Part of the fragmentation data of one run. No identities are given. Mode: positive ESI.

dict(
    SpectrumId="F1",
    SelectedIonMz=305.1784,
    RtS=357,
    peaks={120.0807: 295, 122.0908: 279, 124.0690: 210, 134.0889: 246, 136.0719: 471, 138.0871: 231, 164.0668: 698, 180.0977: 999, 181.1050: 197, 182.1118: 188}
)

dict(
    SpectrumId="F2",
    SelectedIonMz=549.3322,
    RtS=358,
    peaks={180.0959: 109, 299.1689: 999, 300.1763: 945, 301.1799: 264, 423.2366: 74, 424.2529: 145, 425.2579: 342, 426.2641: 79, 547.3289: 83, 549.3302: 446}
)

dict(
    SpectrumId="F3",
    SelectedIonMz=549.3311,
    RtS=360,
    peaks={241.1653: 45, 299.1691: 797, 300.1757: 999, 301.1786: 207, 423.2445: 41, 424.2474: 155, 425.2560: 204, 426.2596: 83, 547.3578: 55, 549.3296: 220}
)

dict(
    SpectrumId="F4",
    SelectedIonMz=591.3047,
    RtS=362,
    peaks={299.1314: 273, 344.1637: 303, 345.1718: 321, 464.2060: 200, 465.2059: 240, 466.2229: 999, 467.2268: 400, 468.2346: 286, 470.2534: 465, 591.3093: 282}
)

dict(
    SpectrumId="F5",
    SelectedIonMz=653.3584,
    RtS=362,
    peaks={126.0848: 124, 133.0852: 132, 155.0738: 97, 180.0962: 259, 226.1253: 84, 293.1748: 133, 363.0924: 82, 371.1895: 95, 401.2471: 116, 653.3558: 999}
)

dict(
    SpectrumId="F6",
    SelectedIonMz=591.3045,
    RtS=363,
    peaks={299.1324: 386, 344.1655: 144, 345.1722: 144, 464.2062: 248, 465.2134: 189, 466.2232: 999, 467.2261: 259, 468.2404: 201, 470.2562: 232, 591.3021: 312}
)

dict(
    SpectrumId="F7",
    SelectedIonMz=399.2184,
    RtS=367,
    peaks={107.0466: 374, 108.0782: 269, 150.0883: 208, 168.0981: 999, 169.1022: 99, 180.0987: 112, 233.1590: 89, 274.1365: 155, 275.1678: 133, 293.1784: 207}
)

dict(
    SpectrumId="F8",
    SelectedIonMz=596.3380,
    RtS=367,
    peaks={180.0961: 242, 300.1330: 169, 344.1676: 181, 345.1740: 646, 346.1771: 210, 468.2301: 368, 470.2527: 999, 471.2584: 340, 594.3196: 199, 596.3380: 367}
)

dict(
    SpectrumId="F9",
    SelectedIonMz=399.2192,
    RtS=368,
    peaks={107.0468: 399, 108.0801: 241, 150.0867: 251, 168.0981: 999, 169.1019: 132, 214.1187: 91, 274.1378: 201, 275.1452: 76, 275.1680: 125, 293.1783: 105}
)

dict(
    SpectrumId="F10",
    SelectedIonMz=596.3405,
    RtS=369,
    peaks={126.0895: 128, 180.0980: 207, 345.1733: 490, 346.1768: 117, 467.2204: 115, 468.2368: 262, 469.2378: 117, 470.2523: 999, 471.2593: 381, 596.3378: 266}
)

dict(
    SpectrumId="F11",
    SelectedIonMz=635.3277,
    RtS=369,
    peaks={180.0993: 344, 202.0800: 481, 204.0574: 202, 206.0766: 207, 327.1623: 203, 329.1401: 239, 330.1455: 167, 331.1552: 999, 332.1597: 222, 635.3296: 215}
)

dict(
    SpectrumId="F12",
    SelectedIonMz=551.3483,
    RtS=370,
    peaks={299.1691: 227, 300.1772: 468, 301.1846: 685, 302.1880: 112, 425.2559: 87, 426.2668: 999, 427.2689: 307, 428.2730: 45, 549.3312: 90, 551.3471: 541}
)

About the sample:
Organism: Homo sapiens
Acquired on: maXis
Study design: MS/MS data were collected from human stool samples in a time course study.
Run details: method: maXis instrument, MS/MS; material: stool
Project: Human Stool Study from Human Stool
